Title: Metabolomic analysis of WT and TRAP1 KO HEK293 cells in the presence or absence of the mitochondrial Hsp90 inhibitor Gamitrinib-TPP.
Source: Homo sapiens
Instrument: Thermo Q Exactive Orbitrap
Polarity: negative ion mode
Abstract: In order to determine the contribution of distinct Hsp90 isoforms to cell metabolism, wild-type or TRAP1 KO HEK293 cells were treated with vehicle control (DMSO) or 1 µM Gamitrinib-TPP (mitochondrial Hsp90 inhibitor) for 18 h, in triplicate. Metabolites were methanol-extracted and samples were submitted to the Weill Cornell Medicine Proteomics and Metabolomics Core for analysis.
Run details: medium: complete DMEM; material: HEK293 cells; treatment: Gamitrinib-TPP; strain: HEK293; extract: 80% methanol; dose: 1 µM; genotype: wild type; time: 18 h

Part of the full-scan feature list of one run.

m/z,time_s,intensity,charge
112.999,6,1.5e6,-
166.994,8,1.3e6,-
143.108,12,1.4e6,-
155.002,16,2.7e6,-
89.025,32,2.2e6,-
89.025,54,2.2e6,-
155.002,69,2.4e6,-
155.002,74,2.3e6,-
166.994,74,1.2e6,-
155.002,78,2.3e6,-
166.994,78,1.2e6,-
155.002,85,2.3e6,-
112.999,116,1.4e6,-
166.994,116,1.2e6,-
127.015,116,7.1e5,-
92.026,118,1.1e6,-
115.077,118,5.8e5,-
417.323,121,6.4e6,1
393.278,121,4.7e5,1
389.291,122,3.3e6,1
265.148,122,7.5e5,1
473.219,123,7.5e5,1
283.265,126,3.1e6,1
144.965,126,1.4e6,-
166.994,127,1.2e6,-
143.108,127,8.7e5,-
255.233,128,4.2e6,1
155.002,133,2.0e6,-
227.202,133,3.8e5,1
233.046,136,3.8e5,1
257.176,137,8.7e5,1
89.025,138,2.1e6,-
199.171,138,7.6e5,1
171.139,148,9.6e5,1
166.994,153,1.2e6,-
155.002,154,2.0e6,-
157.123,156,9.2e5,1
150.002,165,4.5e5,1
143.108,168,1.6e6,-
89.025,186,2.0e6,-
112.986,190,3.3e7,1
129.056,190,6.8e6,1
127.015,190,7.0e5,-
197.963,190,3.4e5,-
87.009,192,1.0e6,-
194.989,192,3.6e5,-
155.002,198,1.9e6,-
89.025,209,2.0e6,-
143.108,213,8.3e5,-
166.994,215,1.1e6,-
155.002,222,1.9e6,-
146.966,222,3.9e5,-
155.002,229,1.9e6,-
127.015,246,6.5e5,-
168.067,248,7.6e5,-
166.994,250,1.2e6,-
92.026,252,1.0e6,-
353.049,262,2.9e6,1
168.067,262,2.5e6,1
166.994,263,1.2e6,-
112.999,266,1.2e6,-
155.002,270,1.8e6,-
115.040,274,1.9e6,1
89.025,277,1.9e6,-
155.002,289,1.8e6,-
111.020,290,8.0e5,-
166.994,312,1.2e6,-
190.055,321,1.3e6,1
127.015,333,6.8e5,-
155.002,334,1.8e6,-
166.994,338,1.1e6,-
134.047,341,5.7e5,1
89.025,342,2.0e6,-
155.002,349,1.9e6,-
127.015,349,6.9e5,-
166.994,357,1.1e6,-
112.052,357,6.7e5,1
155.002,369,1.9e6,-
85.030,371,6.3e5,-
112.999,380,1.2e6,-
155.002,384,1.9e6,-
127.015,384,7.4e5,-
192.034,405,1.1e6,1
155.002,412,2.0e6,-
112.986,412,7.1e5,-
164.072,416,1.9e7,-
147.045,417,3.6e5,-
351.133,420,3.3e5,1
164.072,421,2.7e7,1
246.075,421,1.3e6,1
114.020,421,5.9e5,-
112.986,422,7.4e5,-
147.045,422,4.6e5,1
166.994,423,1.2e6,-
87.009,426,1.1e6,-
143.108,428,8.0e5,-
132.013,430,1.4e6,1
89.025,432,2.3e6,-
114.020,433,5.7e5,-
130.087,434,4.4e7,1
